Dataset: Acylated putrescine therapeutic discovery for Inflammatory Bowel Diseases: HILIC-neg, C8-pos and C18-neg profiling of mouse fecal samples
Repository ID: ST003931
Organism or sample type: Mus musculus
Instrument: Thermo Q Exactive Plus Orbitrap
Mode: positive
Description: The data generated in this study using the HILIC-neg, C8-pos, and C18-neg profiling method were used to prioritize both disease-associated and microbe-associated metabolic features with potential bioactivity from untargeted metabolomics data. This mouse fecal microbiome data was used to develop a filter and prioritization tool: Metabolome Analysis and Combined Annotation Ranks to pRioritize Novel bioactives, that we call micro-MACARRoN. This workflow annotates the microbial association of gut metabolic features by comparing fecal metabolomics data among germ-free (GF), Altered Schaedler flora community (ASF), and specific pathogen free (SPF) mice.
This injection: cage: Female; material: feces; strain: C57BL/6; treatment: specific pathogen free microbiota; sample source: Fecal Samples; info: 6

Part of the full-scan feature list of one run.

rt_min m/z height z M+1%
9.02 683.010 3.5e5 - -
9.02 856.973 2.9e5 - -
9.03 737.553 1.6e6 1 44
9.03 632.473 1.1e6 - -
9.03 576.506 7.3e5 - -
9.03 683.261 4.5e5 - -
9.03 856.639 4.2e5 - -
9.03 733.601 3.7e5 1 34
9.05 313.273 1.7e6 1 23
9.05 575.502 1.6e6 - -
9.05 337.273 1.1e6 1 25
9.05 732.598 9.0e5 - -
9.05 593.514 4.9e5 1 38
9.05 980.724 3.2e5 1 62
9.05 633.472 3.1e5 1 30
9.05 774.600 5.7e5 1 48
9.05 651.567 5.7e5 1 59
9.05 614.553 5.4e5 1 57
9.05 672.254 4.9e5 2 42
9.05 612.590 4.0e5 1 32
9.06 983.875 8.2e5 1 68
9.07 699.914 4.6e5 - -
9.07 493.498 3.8e5 - -
9.07 366.139 3.2e5 - -
9.08 699.413 5.2e5 1 31
9.09 565.567 8.2e5 1 41
9.10 566.550 3.2e5 1 46
9.10 661.247 7.6e5 2 44
9.10 660.997 4.5e5 - -
9.11 746.605 1.5e6 1 41
9.11 547.470 4.0e5 1 30
9.12 603.496 6.6e5 1 44
9.12 598.540 5.1e5 1 45
9.12 695.579 4.1e5 1 52
9.12 589.532 3.7e5 1 30
9.12 661.498 5.9e5 - -
9.12 697.771 3.2e5 - -
9.13 553.459 1.7e6 1 39
9.13 475.415 8.9e5 - -
9.13 763.604 5.2e5 1 25
9.13 419.352 3.3e5 1 32
9.13 842.659 3.2e5 - -
9.13 569.433 3.1e5 1 43
9.13 674.571 7.5e5 1 50
9.14 399.398 4.0e5 1 33
9.14 687.016 3.3e5 - -
9.14 476.418 2.9e5 1 26
9.14 762.600 1.1e6 - -
9.14 578.530 5.4e5 1 55
9.14 770.568 4.9e5 1 50
9.14 665.511 4.1e5 1 46
9.15 660.556 4.2e5 1 53
9.15 656.617 3.0e5 1 50
9.16 601.518 1.5e6 - -
9.16 619.529 9.2e5 1 45
9.16 652.578 5.1e5 - -
9.16 659.487 3.2e5 - -
9.17 337.273 8.5e5 1 25
9.17 675.758 5.5e5 2 51
9.18 339.289 1.1e6 1 23
9.18 658.488 1.0e6 - -
9.18 602.521 6.1e5 - -
9.18 676.009 5.6e5 - -
9.18 644.521 4.7e5 1 16
9.18 736.543 3.8e5 - -
9.18 677.582 3.7e5 - -
9.18 708.509 3.2e5 - -
9.18 701.409 6.0e5 1 51
9.18 675.507 4.1e5 - -
9.18 1000.787 3.8e5 1 84
9.18 686.764 3.5e5 2 55
9.18 624.498 3.4e5 - -
9.21 844.687 1.6e6 1 54
9.21 600.556 1.2e6 1 43
9.21 866.669 1.2e6 1 50
9.21 554.551 4.6e5 1 40
9.21 949.538 3.7e5 3 159
9.21 716.640 6.8e5 1 51
9.22 950.206 5.7e5 - -
9.22 607.470 4.3e5 1 45
9.22 950.541 4.1e5 - -
9.23 514.483 3.0e5 1 38
9.24 729.562 4.0e5 1 28
9.25 674.514 5.9e5 - -
9.25 751.569 9.2e5 - -
9.25 728.559 8.3e5 - -
9.26 770.605 3.8e5 1 52
9.26 824.658 7.0e5 1 53
9.26 688.608 5.9e5 1 46
9.27 746.569 8.2e5 1 50
9.27 629.512 5.3e5 1 44
9.27 794.606 5.3e5 1 48
9.27 802.677 3.4e5 1 50
9.27 624.556 4.3e5 1 45
9.27 690.269 3.2e5 2 69
9.27 752.558 1.3e6 1 47
9.27 810.598 6.1e5 1 53
9.27 706.421 5.8e5 2 82
9.27 366.139 3.6e5 1 13
9.29 789.585 9.8e5 1 47
9.30 561.485 7.0e5 1 39
9.30 807.596 3.4e5 1 56
9.30 668.655 3.2e5 1 45
9.30 662.572 3.0e5 - -
9.31 584.544 5.3e5 - -
9.31 784.630 4.2e5 1 54
9.31 667.527 3.9e5 - -
9.31 678.601 8.2e5 1 42
9.32 656.619 1.0e6 1 45
9.33 817.613 3.9e5 - -
9.33 594.582 3.0e5 1 46
9.34 577.518 1.5e6 1 40
9.34 633.485 1.4e6 1 43
9.34 339.289 1.0e6 1 22
9.34 595.529 5.0e5 1 43
9.35 814.632 3.5e5 1 51
9.36 832.687 1.4e6 1 51
9.36 854.669 1.3e6 1 50
9.36 428.425 4.4e5 1 38
9.37 585.501 1.4e6 1 51
9.37 545.509 7.7e5 1 46
9.37 464.483 6.3e5 1 33
9.37 594.562 5.8e5 1 44
9.37 601.475 3.0e5 1 45
9.38 598.559 1.5e6 1 41
9.38 682.634 9.3e5 1 52
9.38 599.501 6.0e5 1 41
9.39 704.616 8.6e5 1 45
9.39 683.597 4.4e5 1 47
9.39 600.556 4.4e5 1 40
9.40 551.540 4.2e5 1 43
9.41 568.567 9.5e5 1 41
9.41 605.512 5.0e5 - -
9.43 579.534 3.3e5 - -
9.43 596.598 7.8e5 1 42
9.43 618.580 5.3e5 1 43
9.43 587.502 4.6e5 1 38
9.44 765.585 4.6e5 1 46
9.45 603.534 7.8e5 1 53
9.46 659.501 1.6e6 1 43
9.46 339.289 9.4e5 1 22
9.47 545.508 1.0e6 1 46
9.47 667.527 8.7e5 1 47
9.47 594.582 4.2e5 1 41
9.47 676.587 3.3e5 - -
9.47 646.536 3.1e5 - -
9.48 662.572 6.4e5 1 48
9.49 662.606 7.3e5 1 44
9.50 642.585 9.2e5 1 41
9.50 640.623 9.1e5 1 58
9.51 279.232 4.3e5 - -
9.51 593.598 4.3e5 1 38
9.51 683.598 3.1e5 1 58
9.52 381.297 3.0e5 1 27
9.53 692.616 6.7e5 1 42
9.53 670.634 6.4e5 1 47
9.54 730.574 8.2e5 1 46
9.54 660.590 3.6e5 1 50
9.55 575.501 6.8e5 1 38
9.55 638.608 3.0e5 1 45
9.56 791.601 1.0e6 1 49
9.56 688.621 3.8e5 1 55
9.56 666.639 4.5e5 1 48
9.56 684.649 3.6e5 - -
9.57 669.543 1.5e6 1 46
9.57 786.645 5.1e5 1 55
9.58 664.587 1.2e6 1 48
9.58 679.430 4.5e5 1 48
9.58 676.530 3.1e5 - -
9.59 621.533 1.3e6 1 17
9.59 682.634 6.4e5 1 56
9.59 704.616 4.2e5 1 50
9.60 634.557 2.9e5 - -
9.61 612.575 1.1e6 1 44
9.61 913.235 5.9e5 3 175
9.61 635.501 1.3e6 - -
9.62 832.609 3.4e5 - -
9.63 616.578 1.0e6 - -
9.63 636.504 5.1e5 1 28
9.63 341.304 6.7e5 1 25
9.65 506.493 9.5e5 1 36
9.66 596.561 1.1e6 1 40
9.66 721.593 4.4e5 - -
9.66 266.284 3.6e5 1 22
9.66 610.577 4.4e5 - -
9.66 580.602 4.1e5 1 44
9.66 852.690 4.0e5 1 56
9.67 830.707 3.5e5 1 57
9.67 511.449 3.5e5 1 45
9.68 626.590 5.0e5 - -
9.69 780.590 3.2e5 1 44
9.70 654.639 6.1e5 1 43
9.71 676.621 5.0e5 - -
9.72 882.701 5.7e5 1 57
9.72 860.718 4.7e5 1 55
9.72 634.557 4.1e5 - -
9.73 600.572 3.5e5 1 49
9.74 612.575 1.7e6 1 41
9.74 567.456 6.1e5 1 47
9.74 536.438 6.0e5 1 42
9.74 622.613 5.0e5 1 47
9.75 813.568 6.2e5 1 59
9.75 644.595 5.3e5 - -
9.76 654.603 3.9e5 1 45
9.76 661.517 3.3e5 1 44
9.76 956.606 8.1e5 3 169
9.76 666.640 3.1e5 1 50
9.78 556.509 3.4e5 1 35
9.78 664.624 3.1e5 1 45
9.79 627.533 5.3e5 - -
9.79 686.607 3.5e5 1 43
9.79 648.629 4.6e5 1 48
9.80 670.612 6.2e5 1 47
9.80 648.573 7.4e5 1 43
9.82 751.564 1.0e6 1 56
9.82 746.608 7.1e5 1 56
9.82 596.598 3.9e5 1 42
9.83 629.549 4.4e5 1 43
9.84 753.582 7.5e5 - -
9.85 754.585 4.5e5 1 31
9.85 624.628 3.5e5 1 43
9.85 646.611 3.0e5 1 41
9.87 532.509 8.3e5 - -
9.87 537.464 5.6e5 - -
9.88 520.509 7.3e5 1 37
9.88 570.525 5.6e5 1 42
9.88 714.639 5.0e5 1 53
9.88 719.595 4.0e5 1 52
9.88 575.481 3.7e5 1 46
9.88 533.513 3.2e5 - -
9.88 525.464 3.2e5 1 38
9.88 449.154 2.9e5 - -
9.88 671.559 1.0e6 1 44
9.88 667.607 3.2e5 1 27
9.90 622.613 1.4e6 1 43
9.90 644.595 5.6e5 1 44
9.90 666.603 6.3e5 - -
9.92 874.734 9.0e5 1 57
9.92 896.716 8.2e5 1 53
9.92 847.642 3.2e5 1 51
9.93 698.666 5.4e5 1 48
9.93 684.629 3.2e5 1 45
9.93 465.467 5.3e5 1 32
9.93 529.438 4.8e5 - -
9.94 522.525 1.3e6 1 37
9.94 720.648 4.9e5 1 44
9.94 491.482 1.4e6 1 37
9.96 552.483 3.3e5 1 20
9.96 688.621 6.5e5 1 46
9.96 656.582 4.6e5 1 43
9.96 666.639 6.9e5 1 52
9.96 680.655 4.4e5 - -
9.96 702.637 4.4e5 1 47
9.96 835.643 3.4e5 1 59
9.96 658.610 3.1e5 1 55
9.97 551.480 8.1e5 - -
9.97 636.629 3.5e5 1 51
9.97 685.412 4.5e5 1 49
9.97 669.440 3.7e5 1 47
9.97 560.540 3.6e5 1 45
10.00 656.619 1.3e6 1 44
10.00 652.660 5.7e5 1 52
10.00 640.606 5.1e5 1 45
10.01 663.532 8.3e5 1 45
10.03 540.469 7.3e5 - -
10.03 341.305 7.2e5 - -
10.03 541.474 4.5e5 1 34
10.03 571.488 4.1e5 1 55
10.05 818.687 5.7e5 - -
10.06 823.642 9.3e5 1 54
10.07 819.690 3.1e5 - -
10.07 831.521 1.0e6 3 155
10.07 629.548 5.9e5 1 38
10.07 608.634 4.2e5 1 47
10.07 828.650 3.3e5 - -
10.08 856.702 5.8e5 1 65
10.09 861.658 9.7e5 1 61
10.09 744.593 4.6e5 1 54
10.09 768.665 4.3e5 1 56
10.09 749.547 3.8e5 1 57
10.10 636.629 7.8e5 1 45
10.10 773.620 3.6e5 1 57
10.10 631.564 2.9e5 - -
10.10 704.653 4.4e5 1 46
10.10 658.610 3.2e5 1 43
10.11 536.438 1.1e6 - -
10.11 682.670 5.2e5 1 51
10.12 712.681 6.4e5 - -
10.13 648.629 5.6e5 1 49
10.13 734.663 4.4e5 1 60
10.13 640.605 4.0e5 1 49
10.13 713.685 3.1e5 1 26
10.14 534.524 4.4e5 - -
10.14 628.603 2.9e5 1 47
10.15 672.626 5.7e5 1 49
10.15 540.468 3.7e5 - -
10.15 716.652 3.2e5 1 49
10.15 620.576 7.3e5 1 58
10.16 536.540 5.6e5 1 44
10.16 694.670 3.2e5 1 57
10.16 505.498 5.9e5 1 39
10.17 527.480 1.6e6 1 37
10.17 648.607 7.2e5 - -
10.17 673.574 3.1e5 1 50
10.17 538.453 5.1e5 1 57
10.17 653.563 4.6e5 1 49
10.18 577.496 5.1e5 1 43
10.18 649.611 3.8e5 - -
10.19 572.540 9.2e5 1 42
10.20 654.622 7.7e5 1 45
10.21 397.383 4.6e5 1 30
10.22 536.438 1.8e6 1 45
10.23 834.709 3.2e5 1 31
10.23 535.430 3.2e5 - -
10.24 515.480 1.1e6 1 37
10.24 493.498 7.8e5 1 35
10.27 562.556 1.3e6 1 39
10.27 569.470 8.1e5 1 42
10.27 531.514 7.6e5 1 36
10.27 622.650 3.3e5 1 45
10.27 524.541 4.0e5 1 54
10.27 279.232 2.9e5 - -
10.28 544.496 4.8e5 - -
10.29 699.590 4.0e5 - -
10.29 694.634 3.2e5 1 47
10.30 543.492 1.2e6 - -
10.30 542.484 3.2e5 - -
10.30 696.686 9.0e5 1 53
10.30 674.642 7.0e5 1 45
10.30 718.668 6.2e5 1 48
10.33 648.608 1.6e6 1 54
10.33 653.563 9.5e5 1 55
10.33 758.608 9.4e5 1 53
10.33 727.566 9.4e5 1 55
10.33 863.674 3.9e5 1 55
10.35 917.720 6.8e5 1 60
10.35 912.765 5.2e5 1 59
10.37 1084.764 3.1e5 - -
10.37 664.660 1.2e6 1 53
10.37 686.642 1.2e6 1 51
10.37 536.540 7.4e5 1 38
10.37 541.496 3.3e5 - -
10.37 646.649 2.9e5 1 48
10.38 675.590 2.9e5 1 57
10.40 910.750 4.2e5 - -
10.45 893.720 1.4e6 1 56
10.45 529.495 5.7e5 1 33
10.45 659.594 4.6e5 1 49
10.45 524.540 1.5e6 1 36
10.45 688.657 4.9e5 1 54
10.46 888.764 1.6e6 1 55
10.46 583.464 1.1e6 1 45
10.46 507.513 4.4e5 1 37
10.46 637.612 3.3e5 1 50
10.46 576.549 1.1e6 1 46
10.46 567.490 6.3e5 - -
10.46 636.664 4.0e5 1 53
10.47 666.675 1.1e6 1 49
10.47 574.555 5.6e5 - -
10.47 463.429 3.1e5 1 40
10.48 817.610 9.1e5 1 67
10.48 835.599 1.8e6 1 56
10.48 812.655 7.3e5 1 65
10.48 690.581 4.2e5 1 58
10.49 664.659 1.3e6 1 48
10.50 1024.769 5.3e5 1 27
10.50 1044.744 3.8e5 - -
10.53 886.749 4.5e5 1 59
10.54 678.676 1.1e6 1 49
10.54 700.658 8.6e5 1 49
10.58 555.511 1.5e6 1 45
10.58 533.529 6.3e5 1 39
10.58 919.736 3.8e5 1 65
10.58 564.571 6.7e5 1 37
10.59 869.722 6.5e5 1 54
10.60 864.765 5.9e5 1 62
10.61 780.744 1.6e6 1 54
10.63 680.691 1.8e6 1 49
10.63 702.673 1.1e6 1 47
10.65 841.610 8.5e5 1 62
10.65 754.649 6.6e5 1 55
10.65 759.604 4.1e5 1 64
10.65 850.671 2.9e5 1 60
10.65 836.655 8.1e5 1 65
10.65 921.925 3.9e5 3 145
10.66 576.571 8.5e5 - -
10.66 581.527 3.4e5 1 40
10.67 1037.782 1.4e6 1 38
10.67 577.575 3.7e5 - -
10.67 666.582 3.6e5 1 43
10.67 1058.761 3.4e5 - -
10.68 678.676 1.5e6 1 46
10.68 700.658 5.0e5 1 51
10.69 890.781 6.1e5 1 67
10.69 895.736 7.2e5 1 59
10.71 551.424 3.4e5 - -
10.73 912.765 7.7e5 1 61
10.73 917.721 5.7e5 1 60
10.75 794.760 1.7e6 1 54
10.75 661.611 3.7e5 - -
